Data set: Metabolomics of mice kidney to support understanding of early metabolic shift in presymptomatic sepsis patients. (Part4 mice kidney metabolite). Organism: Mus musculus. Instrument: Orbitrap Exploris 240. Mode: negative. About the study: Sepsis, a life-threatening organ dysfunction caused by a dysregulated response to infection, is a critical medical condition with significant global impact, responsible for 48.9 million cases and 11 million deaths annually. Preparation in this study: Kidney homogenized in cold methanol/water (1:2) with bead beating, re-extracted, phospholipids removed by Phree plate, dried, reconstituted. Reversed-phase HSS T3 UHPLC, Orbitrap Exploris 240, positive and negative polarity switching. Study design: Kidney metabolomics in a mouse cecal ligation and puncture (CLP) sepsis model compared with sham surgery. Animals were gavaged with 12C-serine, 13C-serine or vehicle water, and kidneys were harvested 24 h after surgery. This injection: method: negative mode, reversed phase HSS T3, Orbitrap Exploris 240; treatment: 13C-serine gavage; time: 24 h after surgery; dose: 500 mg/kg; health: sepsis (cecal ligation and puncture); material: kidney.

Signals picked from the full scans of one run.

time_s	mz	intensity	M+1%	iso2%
353	387.225	2.8e5	20	-
353	616.259	1.7e5	27	-
353	490.289	1.5e5	-	-
353	288.156	1.2e5	-	-
353	532.184	1.1e5	-	-
353	557.330	1.1e5	-	-
354	345.128	7.0e5	12	-
354	330.052	5.7e5	-	-
354	302.161	4.7e5	-	-
354	320.023	4.0e5	-	-
354	416.165	4.0e5	19	-
354	338.149	3.8e5	18	35
354	516.189	2.8e5	-	-
354	534.315	2.4e5	28	-
354	589.357	2.1e5	-	-
354	159.066	2.0e5	-	-
354	559.346	1.6e5	-	-
354	552.166	1.5e5	-	-
354	176.039	1.5e5	-	-
354	500.284	1.4e5	-	-
354	302.172	1.3e5	-	-
354	356.000	1.3e5	-	-
354	322.020	1.2e5	-	-
354	331.060	1.1e5	-	-
354	324.133	1.1e5	-	-
354	321.032	1.1e5	-	-
354	348.178	1.0e5	-	-
355	471.208	6.5e5	22	-
355	393.191	5.2e5	20	26
355	420.210	1.9e5	-	-
355	391.198	1.7e5	-	-
355	724.820	1.6e5	99	-
355	357.214	1.5e5	-	-
355	502.216	1.3e5	-	-
355	403.220	1.2e5	-	-
355	279.084	3.7e5	-	-
355	430.181	3.6e5	18	-
355	352.164	3.5e5	-	-
355	459.171	2.7e5	-	-
355	318.110	2.6e5	-	-
355	135.902	2.5e5	-	-
355	381.155	2.4e5	-	-
355	443.176	1.7e5	-	-
355	564.279	1.6e5	-	-
355	180.900	1.4e5	-	-
355	329.183	1.3e5	-	-
355	170.871	1.1e5	-	-
355	316.188	1.1e5	-	-
355	523.230	1.0e5	-	-
355	396.190	8.8e4	-	-
356	225.897	2.4e5	-	-
356	344.183	1.8e5	-	-
356	499.253	1.0e5	-	-
356	239.903	9.9e4	-	-
357	89.024	5.2e5	-	-
357	343.130	3.3e5	-	-
357	358.198	3.1e5	-	-
357	711.283	1.7e5	54	-
357	345.177	1.5e5	-	-
357	497.237	1.2e5	-	-
357	373.209	1.0e5	-	-
357	364.049	5.6e5	13	29
357	558.236	4.5e5	36	-
357	302.136	4.4e5	-	-
357	548.207	4.2e5	-	-
357	311.107	3.3e5	13	-
357	329.081	2.9e5	-	-
357	276.102	2.8e5	-	-
357	253.119	2.6e5	-	-
357	284.125	2.5e5	-	-
357	355.028	2.4e5	-	-
357	386.204	2.4e5	18	-
357	354.021	2.3e5	-	-
357	319.052	2.2e5	-	-
357	343.148	1.8e5	-	-
357	509.213	1.8e5	-	-
357	357.025	1.6e5	-	-
357	297.143	1.4e5	-	-
357	370.084	1.2e5	-	-
357	533.346	1.2e5	-	-
357	356.017	1.2e5	-	-
357	312.079	1.1e5	-	-
357	473.237	1.1e5	-	-
357	244.076	9.9e4	-	-
357	230.153	9.4e4	-	-
358	286.177	5.7e5	14	-
358	516.341	3.5e5	-	-
358	444.211	3.1e5	-	-
358	322.154	2.0e5	-	-
358	421.209	1.7e5	-	-
358	332.183	1.6e5	-	-
358	400.170	1.6e5	-	-
358	655.306	1.6e5	-	-
358	412.220	1.4e5	-	-
358	346.162	1.3e5	-	-
358	446.176	9.9e4	-	-
359	865.383	3.7e5	43	41
359	664.347	2.7e5	66	-
359	678.277	2.2e5	-	-
359	700.364	1.8e5	-	-
359	829.406	1.5e5	38	-
359	542.204	1.4e5	-	-
359	323.125	1.4e5	-	-
359	422.194	1.3e5	-	-
359	314.135	9.4e4	-	-
359	892.403	9.0e4	40	-
359	373.123	4.1e5	18	-
359	332.147	4.0e5	13	-
359	241.119	4.0e5	-	-
359	707.841	2.0e5	61	-
359	358.047	1.8e5	-	-
359	401.240	1.7e5	-	-
359	313.049	1.5e5	-	-
359	519.268	1.4e5	-	-
359	281.112	1.4e5	-	-
359	365.159	1.4e5	-	-
359	643.379	1.3e5	-	-
359	423.236	1.1e5	-	-
359	458.262	1.0e5	-	-
360	868.414	3.2e5	87	-
360	444.196	1.8e5	-	-
360	641.346	1.6e5	74	-
360	663.265	1.4e5	-	-
360	545.294	1.0e5	-	-
360	408.178	1.6e5	28	-
360	460.242	1.5e5	-	-
360	357.214	1.1e5	-	-
360	376.057	1.0e5	-	-
360	600.372	9.5e4	-	-
361	359.107	5.0e5	-	-
361	344.031	1.7e5	-	-
361	530.247	1.7e5	29	-
361	843.422	1.5e5	-	-
361	267.096	1.3e5	-	-
361	471.208	1.2e5	-	-
361	267.081	1.1e5	-	-
362	414.186	3.9e5	15	-
362	130.087	3.5e5	-	-
362	332.125	3.3e5	-	-
362	338.149	2.4e5	13	36
362	762.883	2.2e5	-	-
362	336.170	1.7e5	-	-
362	244.130	1.5e5	-	-
362	345.039	1.4e5	-	-
362	376.118	1.1e5	-	-
362	286.141	1.1e5	-	-
362	651.781	1.0e5	-	-
362	210.077	1.0e5	-	-
362	628.829	9.7e4	70	-
362	947.506	9.6e4	-	-
362	230.997	9.2e4	-	-
362	363.189	9.1e4	-	-
363	371.230	6.7e5	19	-
363	288.157	5.9e5	11	-
363	343.199	3.3e5	-	-
363	291.102	2.0e5	-	-
363	843.495	1.7e5	45	-
363	472.278	1.6e5	-	-
363	457.192	1.5e5	-	-
363	315.168	1.4e5	-	-
363	402.150	1.2e5	-	-
363	485.224	1.1e5	-	-
363	308.125	5.3e5	16	14
363	350.172	3.8e5	16	-
363	330.167	3.2e5	-	-
363	240.135	2.7e5	-	-
363	642.754	2.4e5	56	-
363	308.138	2.2e5	-	-
363	464.265	2.1e5	19	28
363	542.281	1.7e5	24	-
363	479.202	1.5e5	-	-
363	386.154	1.3e5	-	-
363	274.986	1.3e5	-	-
363	500.309	1.2e5	-	-
363	491.284	1.2e5	-	-
363	444.160	1.1e5	-	-
363	264.957	9.2e4	-	-
363	474.294	8.8e4	-	-
364	319.097	6.3e5	15	-
364	89.024	5.5e5	-	-
364	318.167	3.8e5	12	-
364	373.173	2.5e5	16	-
364	639.348	2.4e5	-	-
364	423.152	1.7e5	-	-
364	853.527	1.7e5	114	-
364	370.121	1.5e5	-	-
364	448.137	1.4e5	-	-
364	364.151	1.3e5	-	-
364	535.302	1.3e5	-	-
364	450.212	1.1e5	-	-
364	347.089	9.9e4	-	-
364	528.229	9.5e4	-	-
364	449.252	9.1e4	-	-
364	584.758	4.3e5	62	-
364	581.256	4.1e5	-	-
364	430.231	3.5e5	24	25
364	365.096	3.2e5	-	-
364	407.144	2.8e5	18	-
364	585.300	2.5e5	-	-
364	350.021	2.3e5	-	-
364	348.160	1.8e5	-	-
364	422.192	1.5e5	-	-
364	526.211	1.3e5	-	-
364	339.992	1.2e5	-	-
364	514.213	1.2e5	-	-
364	436.197	1.2e5	-	-
364	641.327	1.1e5	-	-
364	535.250	1.0e5	-	-
364	351.028	9.8e4	-	-
364	604.227	9.1e4	-	-
365	439.197	2.6e5	-	-
365	473.187	2.4e5	-	-
365	517.213	2.0e5	-	-
365	549.245	1.7e5	37	-
365	395.170	1.7e5	-	-
365	344.183	1.6e5	-	-
365	627.261	1.4e5	-	-
365	171.012	1.4e5	-	-
366	334.144	2.3e5	-	-
366	417.199	2.3e5	-	-
366	320.129	2.3e5	-	-
366	359.193	2.1e5	-	-
366	316.188	2.0e5	-	-
366	392.108	1.9e5	-	-
366	428.252	1.9e5	22	-
366	416.164	1.7e5	20	-
366	770.416	1.4e5	-	-
366	380.182	1.2e5	-	-
366	423.037	1.2e5	-	-
366	302.172	5.6e5	-	-
366	366.180	2.9e5	-	-
366	527.331	2.7e5	23	-
366	387.188	2.5e5	-	-
366	393.199	2.0e5	-	-
366	375.171	2.0e5	-	-
366	684.332	1.9e5	36	-
366	366.166	1.6e5	-	-
366	602.261	1.6e5	-	-
366	318.149	1.5e5	-	-
366	272.162	1.4e5	-	-
366	820.400	1.1e5	66	-
366	368.177	1.1e5	-	-
367	357.251	5.3e5	22	-
367	558.236	3.9e5	-	-
367	364.049	3.3e5	-	-
367	329.081	2.8e5	-	-
367	343.148	2.4e5	-	-
367	319.052	1.8e5	-	-
367	431.288	1.8e5	-	-
367	297.143	1.5e5	-	-
367	230.153	1.3e5	-	-
367	355.028	1.2e5	-	-
367	354.020	1.2e5	-	-
367	69.873	1.1e5	-	-
367	389.186	9.4e4	-	-
368	320.162	3.8e5	-	-
368	259.130	3.3e5	-	-
368	674.342	2.7e5	64	-
368	489.294	1.7e5	-	-
368	619.368	1.7e5	-	-
368	599.314	1.4e5	-	-
368	434.154	1.1e5	-	-
368	443.226	1.1e5	-	-
368	550.324	1.1e5	-	-
368	304.134	1.1e5	-	-
368	402.149	4.6e5	13	-
368	550.292	3.8e5	-	-
368	676.331	3.8e5	-	-
368	375.120	3.7e5	-	-
368	406.050	3.0e5	-	-
368	394.198	3.0e5	-	-
368	429.236	2.2e5	-	-
368	329.183	2.0e5	-	-
368	852.939	1.9e5	73	-
368	277.086	1.8e5	-	-
368	966.443	1.2e5	-	-
368	351.153	9.7e4	-	-
369	875.420	6.2e5	82	-
369	274.120	5.8e5	-	-
369	89.024	5.7e5	-	-
369	408.177	3.2e5	-	-
369	358.198	3.1e5	-	-
369	245.114	3.0e5	-	-
369	316.151	1.7e5	-	-
369	504.283	1.6e5	-	-
369	841.916	1.3e5	105	-
369	614.352	1.3e5	-	-
369	515.320	1.3e5	-	-
369	390.170	1.1e5	-	-
370	350.172	6.7e5	16	-
370	580.336	6.5e5	-	-
370	378.167	6.1e5	17	-
370	286.177	5.4e5	13	-
370	530.356	5.4e5	30	-
370	464.165	3.7e5	-	-
370	349.013	3.5e5	-	-
370	386.149	3.4e5	26	-
370	600.319	3.2e5	62	-
370	394.162	3.1e5	-	-
370	490.267	2.7e5	-	-
370	414.185	2.6e5	-	-
370	629.316	2.5e5	-	-
370	385.257	2.5e5	-	-
370	396.178	2.4e5	-	-
370	364.187	2.4e5	-	-
370	348.005	2.1e5	-	-
370	271.070	2.1e5	-	-
370	875.863	2.0e5	104	-
370	336.170	1.7e5	-	-
370	370.084	1.6e5	-	-
370	774.855	1.5e5	-	-
370	411.165	1.4e5	-	-
370	630.384	1.2e5	-	-
370	398.187	1.2e5	-	-
370	457.303	1.2e5	-	-
370	401.204	1.1e5	-	-
370	644.331	1.1e5	-	-
370	532.163	1.1e5	-	-
370	433.257	1.1e5	-	-
370	535.215	1.1e5	-	-
370	489.182	1.1e5	-	-
370	375.188	1.1e5	38	-
370	338.984	1.0e5	-	-
370	518.320	6.7e5	27	-
370	712.437	5.8e5	38	-
370	832.346	5.2e5	99	-
370	372.214	4.6e5	-	-
370	346.209	4.6e5	-	-
370	366.214	3.8e5	-	-
370	300.204	3.8e5	-	-
370	451.169	3.4e5	-	-
370	324.133	3.2e5	-	-
370	371.230	2.0e5	-	-
370	669.336	1.9e5	-	-
370	485.224	1.9e5	-	-
370	642.321	1.8e5	-	-
370	514.252	1.7e5	-	-
370	521.286	1.5e5	37	-
370	395.169	1.4e5	-	-
370	458.262	1.4e5	-	-
370	407.207	1.4e5	-	-
370	416.215	1.4e5	-	-
370	553.284	1.0e5	-	-
370	572.271	9.3e4	-	-
371	318.167	4.5e5	-	-
371	380.146	3.4e5	-	-
371	465.272	2.9e5	-	-
371	354.144	2.8e5	-	-
371	859.407	1.9e5	75	-
371	575.305	1.4e5	-	-
371	145.051	1.3e5	-	-
371	783.473	1.2e5	-	-
371	326.130	1.2e5	-	-
371	635.855	1.2e5	-	-
371	415.256	1.1e5	-	-
372	427.220	5.7e5	24	-
372	554.284	4.0e5	-	-
372	432.159	3.3e5	-	-
372	587.230	3.0e5	-	-
372	336.157	2.4e5	-	-
372	441.210	2.4e5	-	-
372	524.272	2.2e5	-	-
372	536.233	2.1e5	-	-
372	142.051	2.0e5	-	-
372	519.243	1.8e5	-	-
372	148.044	1.6e5	-	-
372	117.056	1.5e5	-	-
372	448.231	1.5e5	-	-
372	532.336	1.3e5	-	-
372	671.356	1.3e5	-	-
372	556.256	1.1e5	-	-
372	376.155	1.0e5	-	-
372	229.119	1.0e5	-	-
372	430.231	9.9e4	-	-
372	568.299	6.6e5	29	-
372	538.288	6.6e5	-	-
372	338.149	5.8e5	-	-
372	416.165	5.7e5	22	-
372	399.188	5.3e5	19	-
372	359.193	5.1e5	19	-
372	500.235	3.3e5	-	-
372	380.031	3.1e5	18	-
372	471.226	3.0e5	-	-
372	340.146	2.3e5	-	-
372	348.178	2.1e5	-	-
372	365.044	2.0e5	-	-
372	551.245	1.8e5	-	-
372	354.007	1.8e5	-	-
372	306.146	1.7e5	-	-
372	335.034	1.5e5	-	-
372	333.107	1.5e5	-	-
372	437.253	1.4e5	-	-
372	775.324	1.4e5	106	-
372	303.096	1.3e5	-	-
372	370.002	1.2e5	-	-
372	730.359	1.1e5	61	-
372	592.233	1.1e5	-	-
372	544.224	1.1e5	-	-
372	419.157	9.2e4	-	-
372	325.005	9.0e4	-	-
